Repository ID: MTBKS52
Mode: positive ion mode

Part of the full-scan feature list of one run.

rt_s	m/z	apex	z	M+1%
236	643.148	1.9e2	1	28
236	1221.314	1.8e2	-	-
236	664.072	1.5e2	-	-
236	665.084	1.5e2	-	-
236	615.158	1.1e2	-	-
236	1274.225	1.1e2	1	97
236	612.728	1.0e2	-	-
236	515.139	2.2e2	-	-
236	609.142	1.4e2	-	-
238	728.211	1.3e2	-	-
240	595.164	4.2e2	1	35
240	337.054	3.2e2	1	20
242	652.804	2.0e2	2	64
243	587.136	2.4e2	1	36
244	1129.302	4.1e2	1	58
244	245.184	3.0e2	-	-
244	566.670	1.7e2	-	-
244	1183.216	1.3e2	-	-
244	1152.286	1.0e2	-	-
244	566.150	5.4e3	1	37
244	547.142	6.2e2	1	33
244	1693.457	4.7e2	1	82
244	567.348	1.9e2	-	-
244	567.823	1.7e2	-	-
244	565.716	1.4e2	-	-
245	957.137	1.1e2	1	47
245	727.206	1.1e2	-	-
245	925.208	1.1e2	-	-
246	340.069	1.1e3	-	-
246	341.083	2.9e2	-	-
246	730.045	2.3e2	1	66
246	677.135	1.5e2	-	-
246	1068.111	1.4e2	1	99
246	611.156	2.0e2	1	38
247	450.109	6.4e2	1	29
247	322.176	1.6e2	-	-
247	448.098	1.0e2	-	-
250	566.155	2.8e3	1	31
250	547.142	3.9e2	1	30
250	587.136	2.5e2	1	34
250	1151.283	1.5e2	1	58
250	1129.299	1.1e2	-	-
253	595.161	2.9e3	-	-
253	617.142	9.7e1	-	-
257	596.169	4.1e3	1	33
257	433.110	4.8e2	-	-
257	648.075	1.8e2	-	-
257	649.083	1.6e2	1	29
257	1211.310	1.5e2	-	-
257	1242.236	1.5e2	1	106
258	617.148	2.9e2	1	30
260	480.221	8.7e2	1	25
263	757.192	6.9e3	1	52
263	395.095	1.4e2	-	-
263	179.069	1.7e2	-	-
263	779.175	1.7e2	1	44
263	337.055	9.8e1	-	-
263	566.160	9.7e1	-	-
264	756.189	1.0e2	-	-
265	787.206	5.4e3	1	38
265	626.180	4.8e3	1	32
265	482.234	7.6e2	1	27
265	463.121	3.0e2	-	-
265	627.458	1.3e2	-	-
265	1411.389	1.0e2	-	-
266	647.157	2.5e2	-	-
266	678.082	1.5e2	-	-
266	679.091	1.3e2	1	34
267	535.140	7.5e2	1	30
268	480.220	7.0e2	1	28
269	579.170	1.1e2	-	-
269	737.078	1.5e2	-	-
269	579.176	1.1e2	-	-
270	482.237	5.4e2	-	-
270	771.214	1.2e2	1	50
271	801.221	1.5e2	-	-
271	653.132	3.0e2	1	28
272	683.142	2.1e3	1	33
272	715.131	1.4e2	1	40
273	279.171	1.5e2	-	-
273	433.111	4.8e2	1	27
278	347.166	2.6e2	1	17
279	339.068	6.1e2	-	-
279	669.165	2.3e2	1	38
280	503.188	1.1e3	1	33
280	311.128	3.6e2	1	28
280	341.137	3.0e2	-	-
280	543.182	2.2e2	1	37
280	593.149	2.1e2	1	34
280	538.229	1.7e2	1	35
280	520.192	1.3e2	-	-
280	358.141	1.1e2	-	-
280	757.194	5.4e2	1	43
281	787.205	1.7e2	1	39
281	147.043	3.3e2	1	14
283	463.120	5.4e2	1	27
284	449.104	6.3e2	1	25
285	655.187	1.6e2	1	41
286	321.060	3.7e2	-	-
290	823.201	1.9e2	-	-
290	147.044	1.3e2	-	-
291	802.227	5.0e3	1	32
291	177.054	1.4e2	1	14
292	741.197	6.6e3	1	38
292	1571.433	1.1e2	1	73
292	772.214	5.8e3	1	32
292	493.129	1.2e3	1	28
292	331.076	1.2e3	1	24
293	1263.336	1.0e2	1	52
293	825.132	1.0e2	1	37
293	793.193	2.0e2	1	53
294	385.128	1.0e2	-	-
295	655.185	7.1e2	1	30
295	347.076	2.2e2	1	24
295	509.127	1.2e2	-	-
298	567.169	1.0e2	-	-
300	671.188	1.7e2	1	46
302	569.315	1.0e2	2	51
302	639.187	3.2e3	1	32
303	655.188	1.7e2	1	42
304	609.180	2.8e2	1	30
305	347.076	1.2e2	-	-
306	577.152	8.7e2	1	31
306	447.183	1.9e2	-	-
307	741.201	8.9e2	1	39
307	625.172	8.2e2	1	34
307	317.028	4.4e2	1	22
308	595.167	1.2e2	-	-
308	569.187	1.4e2	-	-
309	801.224	3.3e2	1	40
311	771.213	9.7e2	1	43
311	588.323	2.5e2	1	35
311	639.193	1.2e2	1	45
311	799.175	9.6e1	-	-
311	610.305	9.8e1	-	-
314	353.082	8.1e2	1	18
316	859.190	1.2e3	1	42
317	1039.169	1.2e2	-	-
318	493.109	4.8e3	-	-
318	495.140	7.9e2	1	21
318	331.082	1.6e2	-	-
318	985.258	2.6e3	1	47
318	494.125	2.5e3	-	-
318	492.124	1.7e2	-	-
318	829.187	1.7e2	1	42
318	1007.245	1.1e2	-	-
319	829.176	1.8e2	1	40
319	1038.170	1.3e2	-	-
320	463.120	5.7e2	1	23
320	214.179	2.0e2	1	15
328	719.218	1.2e2	1	41
328	659.196	2.4e2	1	36
328	491.118	1.0e2	1	35
330	744.217	1.4e2	-	-
331	831.233	6.0e2	1	42
331	493.130	1.1e3	1	27
331	331.081	1.5e2	-	-
332	745.199	2.4e2	1	38
332	689.205	1.2e3	1	37
334	751.075	3.0e2	1	34
335	801.226	9.7e1	-	-
338	659.196	3.8e2	1	39
339	719.218	1.9e2	1	42
340	803.240	1.4e2	-	-
340	801.222	8.0e2	1	42
341	567.170	1.9e2	-	-
343	689.206	1.5e3	1	36
343	773.255	1.2e2	-	-
345	771.214	1.8e2	1	38
347	411.035	3.7e2	1	24
348	579.133	2.6e2	1	29
348	927.119	1.1e2	-	-
350	897.109	1.2e2	1	45
363	699.192	2.0e2	1	32
363	469.111	1.1e2	1	31
364	659.194	2.0e2	1	38
368	689.207	3.1e2	1	36
377	689.207	1.4e2	1	42
381	669.182	1.2e2	1	42
383	807.343	1.6e2	-	-
421	497.144	2.3e2	1	24
424	332.084	4.5e2	1	22
424	714.065	1.4e2	1	51
424	331.072	1.5e3	-	-
425	645.292	2.4e2	-	-
426	527.152	6.1e2	1	34
428	515.153	4.4e2	1	31
428	843.234	2.0e2	1	46
429	351.208	1.3e3	-	-
429	710.367	1.2e3	-	-
429	275.194	1.1e3	-	-
429	711.373	9.3e2	1	36
429	352.219	3.6e2	1	22
429	276.202	3.6e2	1	15
429	294.215	2.3e2	1	17
429	843.228	1.9e2	1	42
429	715.375	1.7e2	1	46
429	257.192	1.1e2	-	-
429	603.421	9.7e1	-	-
429	293.208	8.4e2	-	-
